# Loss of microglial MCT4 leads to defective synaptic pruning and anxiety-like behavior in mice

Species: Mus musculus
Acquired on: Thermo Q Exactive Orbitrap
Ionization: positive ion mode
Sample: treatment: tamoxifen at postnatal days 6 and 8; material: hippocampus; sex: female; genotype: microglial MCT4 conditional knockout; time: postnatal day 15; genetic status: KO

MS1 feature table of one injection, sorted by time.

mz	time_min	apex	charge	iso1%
98.995	3.81	2.4e5	-	-
100.957	3.81	2.2e5	-	-
255.944	3.81	2.1e5	-	-
406.759	3.81	1.9e5	-	-
100.510	3.81	1.7e5	-	-
493.248	3.81	2.1e5	-	-
67.996	3.82	3.7e5	-	-
189.490	3.82	3.1e5	-	-
100.932	3.82	2.7e5	-	-
155.974	3.82	2.5e5	-	-
117.960	3.82	2.3e5	-	-
234.459	3.82	2.0e5	-	-
316.937	3.82	1.9e5	-	-
206.014	3.82	1.3e5	-	-
185.024	3.83	4.4e5	-	-
94.545	3.83	4.3e5	-	-
299.633	3.83	4.3e5	-	-
150.996	3.83	4.2e5	-	-
90.005	3.83	4.1e5	-	-
84.960	3.83	4.0e5	-	-
296.146	3.83	3.9e5	-	-
116.015	3.83	3.9e5	-	-
123.545	3.83	3.7e5	-	-
430.748	3.83	3.7e5	2	52
296.971	3.83	3.5e5	-	-
313.929	3.83	3.4e5	-	-
168.010	3.83	3.4e5	-	-
316.891	3.83	2.7e5	-	-
159.969	3.83	2.2e5	-	-
421.265	3.83	2.1e5	-	-
211.004	3.83	2.0e5	-	-
237.020	3.83	1.9e5	-	-
277.860	3.83	1.9e5	-	-
125.038	3.83	1.9e5	-	-
401.748	3.83	1.8e5	-	-
125.530	3.83	1.6e5	-	-
115.964	3.83	5.4e5	-	-
211.988	3.83	5.1e5	-	-
115.016	3.83	4.9e5	-	-
175.492	3.83	4.7e5	-	-
321.885	3.83	4.5e5	-	-
410.762	3.83	4.2e5	2	53
103.037	3.83	3.7e5	-	-
160.984	3.83	3.2e5	-	-
192.976	3.83	3.0e5	-	-
155.001	3.83	2.9e5	-	-
142.962	3.83	2.9e5	-	-
133.993	3.83	2.9e5	-	-
341.924	3.83	2.6e5	-	-
142.991	3.83	2.4e5	-	-
288.641	3.83	2.3e5	-	-
142.959	3.83	2.1e5	-	-
69.994	3.83	2.0e5	-	-
113.960	3.83	1.9e5	-	-
423.769	3.83	1.9e5	-	-
124.042	3.83	1.7e5	-	-
170.961	3.84	4.4e5	-	-
70.013	3.84	4.2e5	-	-
140.951	3.84	3.9e5	-	-
247.943	3.84	3.8e5	-	-
110.008	3.84	3.5e5	-	-
83.517	3.84	3.4e5	-	-
124.957	3.84	3.3e5	-	-
188.979	3.84	3.3e5	-	-
217.979	3.84	2.5e5	-	-
123.551	3.84	2.4e5	-	-
103.532	3.84	2.1e5	-	-
193.007	3.84	1.9e5	-	-
496.340	3.84	1.7e5	-	-
198.011	3.84	1.6e5	-	-
131.022	3.84	1.6e5	-	-
249.939	3.84	1.5e5	-	-
415.763	3.84	1.5e5	-	-
94.502	3.84	1.1e5	-	-
165.983	3.84	5.6e5	-	-
131.930	3.84	4.2e5	-	-
192.022	3.84	3.3e5	-	-
91.028	3.84	2.6e5	-	-
94.547	3.84	2.6e5	-	-
392.259	3.84	2.6e5	-	-
275.938	3.84	2.5e5	-	-
311.633	3.84	2.5e5	-	-
193.504	3.84	2.5e5	-	-
174.002	3.84	2.2e5	-	-
148.061	3.84	1.9e5	-	-
69.495	3.84	1.6e5	-	-
80.049	3.84	1.4e5	-	-
125.964	3.84	1.2e5	-	-
161.495	3.85	2.6e5	-	-
168.999	3.85	2.5e5	-	-
137.038	3.85	2.1e5	-	-
218.978	3.85	2.0e5	-	-
193.989	3.85	1.5e5	-	-
159.990	3.85	1.3e5	-	-
129.979	3.85	1.3e5	-	-
225.987	3.85	1.1e5	-	-
150.506	3.86	1.2e5	-	-
212.032	3.86	8.6e4	-	-
171.518	3.87	1.4e5	-	-
282.131	3.87	1.1e5	-	-
110.004	3.87	8.8e4	-	-
325.920	3.87	8.7e4	-	-
259.966	3.88	7.3e4	-	-
91.505	3.88	3.9e5	-	-
224.988	3.88	1.7e5	-	-
139.012	3.88	1.5e5	-	-
116.107	3.88	1.0e5	-	-
154.142	3.88	9.1e4	-	-
89.002	3.88	6.8e4	-	-
127.045	3.89	1.1e5	-	-
260.011	3.89	6.0e4	-	-
102.030	3.89	4.0e5	-	-
134.045	3.89	8.5e4	-	-
190.958	3.89	6.2e4	-	-
83.070	3.89	6.1e4	-	-
151.005	3.90	4.5e5	-	-
77.999	3.90	3.3e5	-	-
221.994	3.90	1.3e5	-	-
102.128	3.90	1.2e5	-	-
100.513	3.90	7.7e4	-	-
114.055	3.90	7.6e4	-	-
109.516	3.90	6.6e4	-	-
126.542	3.90	6.4e4	-	-
308.091	3.90	8.2e4	-	-
89.010	3.91	2.0e5	-	-
91.028	3.92	2.7e5	-	-
97.969	3.93	5.0e5	-	-
139.012	3.93	1.4e5	-	-
159.006	3.93	1.3e5	-	-
165.994	3.93	1.1e5	-	-
181.503	3.93	9.5e4	-	-
89.002	3.93	8.1e4	-	-
130.050	3.93	7.6e4	-	-
147.984	3.93	7.0e4	-	-
238.004	3.93	6.5e4	-	-
124.040	3.93	6.5e4	-	-
112.023	3.93	5.7e4	-	-
189.045	3.93	5.0e4	-	-
125.045	3.93	6.2e4	-	-
69.994	3.93	5.5e4	-	-
139.023	3.94	1.2e5	-	-
169.017	3.94	5.5e4	-	-
230.962	3.94	5.4e4	-	-
115.522	3.94	9.1e4	-	-
165.991	3.94	4.5e4	-	-
130.492	3.95	1.7e5	-	-
111.537	3.95	1.2e5	-	-
291.998	3.95	1.2e5	-	-
109.516	3.95	5.4e4	-	-
72.937	3.95	2.0e5	-	-
113.959	3.95	1.1e5	-	-
124.059	3.95	6.4e4	-	-
100.957	3.95	5.5e4	-	-
107.518	3.95	5.3e4	-	-
308.091	3.95	5.2e4	-	-
199.001	3.95	4.9e4	-	-
173.078	3.96	7.4e4	-	-
247.965	3.96	6.9e4	-	-
116.976	3.96	6.9e4	-	-
131.011	3.96	5.1e4	-	-
542.821	3.96	1.8e5	-	-
292.999	3.96	7.8e4	-	-
124.042	3.96	6.5e4	-	-
106.046	3.96	6.5e4	-	-
142.027	3.97	1.2e5	-	-
325.920	3.97	7.7e4	-	-
92.504	3.97	4.9e4	-	-
294.000	3.97	2.1e5	-	-
73.532	3.97	1.6e5	-	-
139.024	3.97	1.2e5	-	-
117.066	3.97	1.1e5	-	-
161.050	3.97	1.1e5	-	-
542.487	3.97	8.6e4	-	-
137.038	3.97	7.2e4	-	-
98.515	3.97	6.1e4	-	-
154.975	3.97	5.0e4	-	-
194.118	3.98	2.4e5	-	-
85.067	3.98	1.1e5	-	-
98.509	3.98	7.4e4	-	-
650.985	3.98	1.4e5	-	-
103.034	3.98	8.5e4	-	-
542.655	3.98	7.9e4	-	-
109.925	3.98	6.1e4	-	-
364.065	3.98	5.8e4	-	-
110.008	3.99	1.2e5	-	-
275.960	3.99	8.8e4	-	-
260.011	3.99	8.8e4	-	-
69.994	3.99	6.5e4	-	-
184.037	3.99	4.8e4	-	-
88.509	3.99	5.5e5	-	-
99.055	3.99	6.5e4	-	-
154.005	3.99	5.2e4	-	-
98.016	4.00	6.6e4	-	-
192.062	4.00	6.0e4	-	-
87.044	4.00	5.4e4	-	-
200.985	4.00	5.1e4	-	-
182.977	4.01	1.3e5	-	-
199.001	4.01	5.2e4	-	-
114.517	4.01	5.8e4	-	-
185.989	4.01	4.5e4	-	-
